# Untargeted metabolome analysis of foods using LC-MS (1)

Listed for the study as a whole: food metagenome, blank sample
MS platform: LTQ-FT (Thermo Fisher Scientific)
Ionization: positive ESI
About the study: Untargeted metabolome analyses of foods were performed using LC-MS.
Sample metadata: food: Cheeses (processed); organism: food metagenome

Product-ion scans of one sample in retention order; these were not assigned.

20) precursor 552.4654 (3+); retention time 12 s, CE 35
352.502   999
1489.271   146
1619.227   250

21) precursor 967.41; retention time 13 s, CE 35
463.813   407
495.984   999
770.217   277
780.917   309

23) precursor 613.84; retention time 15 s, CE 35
584.204   999

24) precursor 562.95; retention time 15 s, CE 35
208.916   999
352.962   210

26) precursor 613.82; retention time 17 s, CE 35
267.465   999
455.665   265
475.558   792

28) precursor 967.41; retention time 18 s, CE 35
345.615   999
767.482   540

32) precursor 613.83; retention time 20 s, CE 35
227.176   676
429.982   999
566.797   235

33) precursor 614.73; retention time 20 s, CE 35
208.530   223
296.568   999

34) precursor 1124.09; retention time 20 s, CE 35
1035.682   999

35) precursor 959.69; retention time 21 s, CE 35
613.662   999

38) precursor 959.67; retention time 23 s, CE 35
572.908   999

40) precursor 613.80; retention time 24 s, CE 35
292.102   999

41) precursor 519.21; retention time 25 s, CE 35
443.980   999

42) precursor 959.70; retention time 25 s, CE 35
317.730   999

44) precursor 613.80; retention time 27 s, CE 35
499.673   999

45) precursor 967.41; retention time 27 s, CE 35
560.609   222
565.328   999

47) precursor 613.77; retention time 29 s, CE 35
312.692   999

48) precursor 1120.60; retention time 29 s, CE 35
986.099   999

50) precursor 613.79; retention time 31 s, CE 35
460.236   999

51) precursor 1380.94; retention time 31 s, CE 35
681.292   605
953.338   999

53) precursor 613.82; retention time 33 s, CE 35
277.835   999

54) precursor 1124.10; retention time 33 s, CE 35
721.187   999

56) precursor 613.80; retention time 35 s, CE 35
326.648   999
562.551   877

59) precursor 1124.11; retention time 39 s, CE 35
582.019   442
755.987   869
946.025   999

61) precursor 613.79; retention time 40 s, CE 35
263.179   339
484.454   999
610.419   317

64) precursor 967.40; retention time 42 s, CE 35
791.404   999

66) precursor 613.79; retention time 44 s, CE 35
337.743   999
510.505   807

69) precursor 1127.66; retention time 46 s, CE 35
700.364   999
781.700   691

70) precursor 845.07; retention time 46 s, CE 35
307.018   999

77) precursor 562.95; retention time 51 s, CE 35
350.034   999
411.153   863

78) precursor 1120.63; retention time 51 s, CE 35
522.604   284
884.401   723
990.974   999

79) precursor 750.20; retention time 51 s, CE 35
323.963   521
456.076   999

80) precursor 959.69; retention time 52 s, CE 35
724.417   999

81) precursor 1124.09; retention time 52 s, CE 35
674.238   999

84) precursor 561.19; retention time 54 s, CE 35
201.029   999
444.643   773

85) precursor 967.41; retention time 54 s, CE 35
584.682   243
801.233   999

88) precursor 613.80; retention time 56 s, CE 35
165.118   734
310.371   999
401.291   732

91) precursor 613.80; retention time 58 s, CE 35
193.146   999

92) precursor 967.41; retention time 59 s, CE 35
387.297   999
505.739   129

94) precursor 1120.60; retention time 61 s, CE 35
361.208   857
933.559   999

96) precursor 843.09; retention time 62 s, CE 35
329.685   999
634.571   194
765.878   598

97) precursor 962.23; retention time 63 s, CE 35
440.283   999

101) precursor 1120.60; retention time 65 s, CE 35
410.294   999
480.225   607

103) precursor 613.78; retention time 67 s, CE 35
260.837   999

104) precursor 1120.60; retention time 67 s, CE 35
694.058   855
986.076   999

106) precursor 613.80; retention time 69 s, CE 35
575.051   999

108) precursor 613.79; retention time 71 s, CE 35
522.520   999

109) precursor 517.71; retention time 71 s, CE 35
186.222   999

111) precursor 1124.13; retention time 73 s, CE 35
473.675   267
824.498   999
872.197   708

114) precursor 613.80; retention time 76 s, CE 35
491.924   999
575.117   730

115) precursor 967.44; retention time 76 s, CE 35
398.671   282
774.645   999

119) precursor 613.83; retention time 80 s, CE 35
427.264   999

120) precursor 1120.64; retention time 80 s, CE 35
327.816   374
940.258   999

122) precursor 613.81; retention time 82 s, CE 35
309.575   999

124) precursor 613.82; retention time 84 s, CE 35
557.850   999

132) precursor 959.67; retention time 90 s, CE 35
610.401   999

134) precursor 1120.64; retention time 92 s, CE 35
568.799   999

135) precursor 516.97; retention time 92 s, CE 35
346.186   999

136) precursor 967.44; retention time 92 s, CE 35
654.439   999
796.663   348

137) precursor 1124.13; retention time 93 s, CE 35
563.237   999

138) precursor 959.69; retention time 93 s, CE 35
382.705   999
600.426   476

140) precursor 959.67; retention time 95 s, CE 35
288.886   374
497.689   999
738.884   509

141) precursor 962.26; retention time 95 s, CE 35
570.600   999
935.598   487

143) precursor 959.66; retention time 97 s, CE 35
760.906   411
854.588   999

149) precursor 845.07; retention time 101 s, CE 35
641.398   999

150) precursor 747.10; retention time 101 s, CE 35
699.164   999

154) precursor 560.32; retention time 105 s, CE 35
436.660   999
450.357   432

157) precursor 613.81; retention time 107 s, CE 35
400.227   999
508.465   223

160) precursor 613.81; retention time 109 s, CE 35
577.735   999

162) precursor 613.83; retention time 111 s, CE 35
419.028   999

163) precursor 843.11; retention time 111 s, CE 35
686.423   999

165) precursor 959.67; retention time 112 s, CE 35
346.658   973
404.323   609
620.727   301
754.670   999
821.685   455

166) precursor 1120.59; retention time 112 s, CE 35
970.122   999
1045.869   375

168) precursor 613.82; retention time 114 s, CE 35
286.930   999
427.146   523

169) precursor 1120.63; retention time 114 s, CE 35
580.910   999
1072.796   213

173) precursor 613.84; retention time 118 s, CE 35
610.803   999

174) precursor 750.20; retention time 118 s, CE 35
339.637   999
737.521   658

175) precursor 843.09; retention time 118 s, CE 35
355.123   999

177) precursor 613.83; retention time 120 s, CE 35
232.600   999

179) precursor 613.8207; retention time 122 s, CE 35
554.695   999

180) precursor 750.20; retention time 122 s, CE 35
417.589   999

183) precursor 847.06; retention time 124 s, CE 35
816.833   999

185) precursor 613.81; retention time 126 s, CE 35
451.164   999

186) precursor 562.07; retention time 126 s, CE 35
348.919   999

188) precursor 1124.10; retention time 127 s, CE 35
649.312   999
809.342   391

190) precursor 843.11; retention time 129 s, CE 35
269.220   999
330.060   141

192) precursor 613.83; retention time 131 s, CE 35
350.159   511
435.549   999

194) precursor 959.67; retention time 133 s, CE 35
308.750   280
327.767   999
382.382   782

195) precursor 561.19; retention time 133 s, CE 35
142.563   999
527.593   821

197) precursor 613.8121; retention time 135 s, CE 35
326.301   123
484.655   999

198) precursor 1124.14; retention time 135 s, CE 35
587.531   999
875.849   607

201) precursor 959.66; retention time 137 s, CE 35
366.998   999
382.053   781

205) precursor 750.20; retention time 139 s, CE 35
661.734   999

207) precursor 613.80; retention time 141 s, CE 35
335.434   999
361.266   370
555.509   417

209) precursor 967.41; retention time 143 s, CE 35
899.303   999
936.040   286

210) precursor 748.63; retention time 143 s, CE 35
303.010   999
631.161   339

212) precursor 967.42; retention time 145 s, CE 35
507.625   385
653.228   999
887.732   601

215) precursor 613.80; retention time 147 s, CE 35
324.506   999
337.602   318

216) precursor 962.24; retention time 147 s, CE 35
548.469   510
554.526   999

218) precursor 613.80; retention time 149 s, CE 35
232.953   999
